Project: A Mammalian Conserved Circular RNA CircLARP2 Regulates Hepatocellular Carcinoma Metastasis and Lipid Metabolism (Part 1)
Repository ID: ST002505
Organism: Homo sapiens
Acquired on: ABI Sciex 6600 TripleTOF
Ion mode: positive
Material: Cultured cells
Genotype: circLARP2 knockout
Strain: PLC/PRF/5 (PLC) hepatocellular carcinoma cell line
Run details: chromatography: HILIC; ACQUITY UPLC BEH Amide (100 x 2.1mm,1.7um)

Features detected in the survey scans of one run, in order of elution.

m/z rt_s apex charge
894.8829 1118 1.5e7 1
259.2416 1118 1.3e7 1
247.2415 1118 8.4e6 -
201.1634 1118 7.2e6 1
1470.3935 1118 6.2e6 1
313.2882 1118 5.2e6 1
261.2571 1118 4.9e6 1
245.2259 1118 4.7e6 -
285.2570 1118 3.6e6 -
205.1947 1118 2.9e6 -
1309.0795 1118 2.6e6 1
1264.0237 1118 2.5e6 1
235.2415 1118 2.1e6 -
207.2103 1118 2.1e6 -
877.8548 1118 1.8e6 1
677.6200 1119 1.9e7 1
243.2103 1119 1.8e7 1
257.2258 1119 1.6e7 1
215.1791 1119 1.3e7 1
287.2727 1119 1.3e7 1
1071.0005 1119 9.8e6 1
1068.9872 1119 9.3e6 1
367.3352 1119 9.2e6 1
273.2570 1119 9.0e6 1
229.1946 1119 8.1e6 1
735.7001 1119 7.8e6 1
233.2259 1119 7.3e6 -
203.1791 1119 6.8e6 1
743.6898 1119 5.8e6 1
219.2102 1119 5.6e6 1
217.1947 1119 5.5e6 1
1047.9280 1119 4.2e6 1
650.6474 1119 3.7e6 1
255.2102 1119 2.7e6 -
899.8392 1119 2.6e6 1
327.3038 1119 2.4e6 -
895.6794 1119 2.2e6 1
1496.4013 1119 2.1e6 -
271.2415 1119 2.1e6 -
221.2259 1119 2.0e6 -
1492.3706 1120 9.3e6 1
773.6557 1120 3.3e6 1
621.5594 1120 3.0e6 -
760.6921 1120 2.1e6 -
595.5437 1120 1.9e6 -
687.6639 1120 1.9e6 -
1685.5857 1120 1.7e6 1
804.7577 1120 1.5e6 -
981.8596 1121 2.7e6 -
689.6431 1121 2.3e7 -
1461.4046 1121 2.1e7 1
651.6056 1121 2.0e7 1
623.5750 1121 1.6e7 1
950.8880 1121 1.2e7 1
1061.0165 1121 4.0e6 1
955.8435 1121 3.8e6 1
1087.0319 1121 3.0e6 1
256.2631 1121 2.1e6 -
1445.3819 1121 2.0e6 -
856.7888 1121 1.9e6 -
849.7721 1121 1.7e6 -
995.8963 1122 2.2e7 1
1021.9123 1122 2.0e7 1
664.6315 1122 5.7e6 -
1075.0348 1122 5.2e6 1
1101.0497 1122 4.4e6 1
1037.8854 1122 3.8e6 1
1011.8682 1122 3.7e6 1
960.9362 1122 3.6e6 1
1466.3551 1122 3.6e6 1
1435.3882 1122 3.1e6 1
726.7105 1122 3.1e6 1
924.8721 1122 2.0e6 -
1049.0151 1122 1.7e6 1
731.6657 1122 1.6e6 -
661.6481 1123 7.7e6 1
969.8807 1123 6.4e6 1
934.9169 1123 6.2e6 1
1501.4355 1123 5.9e6 1
301.2884 1123 5.6e6 1
1528.4533 1123 1.9e6 -
279.2315 1123 1.8e6 -
1080.9666 1123 1.7e6 1
1056.9890 1124 5.5e6 1
635.6322 1124 4.8e6 1
1475.4196 1124 2.9e6 1
217.1068 1124 2.5e6 -
1506.3878 1124 2.3e6 1
792.7579 1124 2.1e6 1
908.8991 1124 1.9e6 1
939.8704 1124 1.7e6 -
381.3508 1124 1.6e7 1
797.7118 1124 4.4e6 1
1118.0603 1124 2.2e6 1
1030.9716 1125 2.3e7 1
771.6971 1125 1.7e7 1
766.7421 1125 9.8e6 1
1516.4548 1125 5.4e6 -
1520.4048 1125 2.7e6 1
1035.9271 1125 2.7e6 1
731.6933 1125 1.6e6 1
1541.4691 1125 1.6e6 1
794.7720 1125 1.6e6 1
1004.9549 1126 2.5e7 1
974.9462 1126 2.0e7 1
701.6793 1126 1.0e7 1
1000.9620 1126 5.2e6 1
592.5736 1126 2.2e6 -
371.3677 1126 2.0e6 -
1504.4528 1126 1.9e6 -
705.6767 1126 1.9e6 -
978.9388 1127 7.6e6 1
979.9002 1127 6.4e6 1
1002.9784 1127 5.2e6 1
957.9192 1127 2.3e6 1
1010.9121 1127 2.1e6 -
953.8853 1128 1.8e7 1
563.5390 1128 1.7e7 1
565.5548 1128 9.1e6 1
931.9038 1128 5.3e6 1
1097.0190 1128 4.2e6 1
969.8600 1128 2.4e6 1
1071.0033 1129 2.3e7 1
537.5234 1129 1.8e7 1
663.6281 1129 1.1e7 -
927.8697 1129 8.2e6 1
1263.1857 1129 3.6e6 1
1075.9591 1129 2.5e6 1
811.7279 1129 2.0e6 1
922.9145 1130 1.9e7 1
649.5910 1130 1.8e7 1
705.6517 1130 7.5e6 1
1049.9434 1130 5.8e6 1
677.6201 1130 5.1e6 1
905.8880 1130 2.7e6 1
1009.8912 1130 2.4e6 -
731.6665 1130 1.9e6 1
745.7058 1131 6.9e6 1
621.5596 1131 3.9e6 1
633.5807 1131 3.4e6 -
1006.9435 1131 3.3e6 1
678.6795 1131 3.1e6 -
806.7731 1131 2.4e6 1
1569.5003 1131 1.9e6 1
647.4579 1131 1.7e6 -
1548.4343 1131 8.6e6 1
808.7888 1131 6.5e6 1
1023.9276 1131 5.6e6 1
1103.0645 1131 2.0e6 1
815.6992 1131 1.7e6 1
983.8757 1131 1.6e6 1
623.5751 1132 8.7e6 1
719.6898 1132 6.6e6 1
978.9191 1132 4.9e6 -
988.9664 1132 1.6e6 1
992.9558 1133 2.5e7 1
1132.0754 1133 2.0e7 1
257.2259 1133 1.1e7 1
259.2416 1133 7.9e6 1
1522.4188 1133 7.1e6 1
229.1947 1133 6.0e6 1
273.2571 1133 5.8e6 1
763.7311 1133 5.8e6 1
203.1791 1133 5.8e6 1
201.1634 1133 5.5e6 1
689.6794 1133 4.8e6 1
962.9510 1133 4.3e6 1
801.6868 1133 3.4e6 1
261.2572 1133 2.8e6 -
679.6365 1133 2.6e6 -
1085.0213 1133 2.5e6 1
299.2728 1133 2.3e6 -
997.9103 1133 2.1e6 1
285.2571 1133 2.0e6 1
255.2102 1133 1.9e6 -
221.2260 1133 1.9e6 -
551.5389 1133 1.7e6 -
327.3039 1133 1.7e6 -
243.2103 1134 1.2e7 1
287.2727 1134 9.2e6 1
215.1791 1134 8.9e6 1
663.6639 1134 5.2e6 1
1059.0028 1134 5.0e6 1
233.2259 1134 4.9e6 1
247.2415 1134 4.8e6 1
313.2881 1134 4.7e6 1
367.3352 1134 4.6e6 1
737.6928 1134 4.3e6 1
217.1947 1134 4.1e6 1
1500.4378 1134 3.9e6 1
219.2103 1134 3.7e6 1
245.2259 1134 3.0e6 -
1106.0601 1134 3.0e6 1
936.9320 1134 2.7e6 1
1557.5001 1134 2.2e6 1
205.1947 1134 2.1e6 -
1108.9990 1134 2.0e6 1
235.2415 1134 1.5e6 -
754.7420 1135 1.5e7 1
1474.4245 1135 3.1e6 1
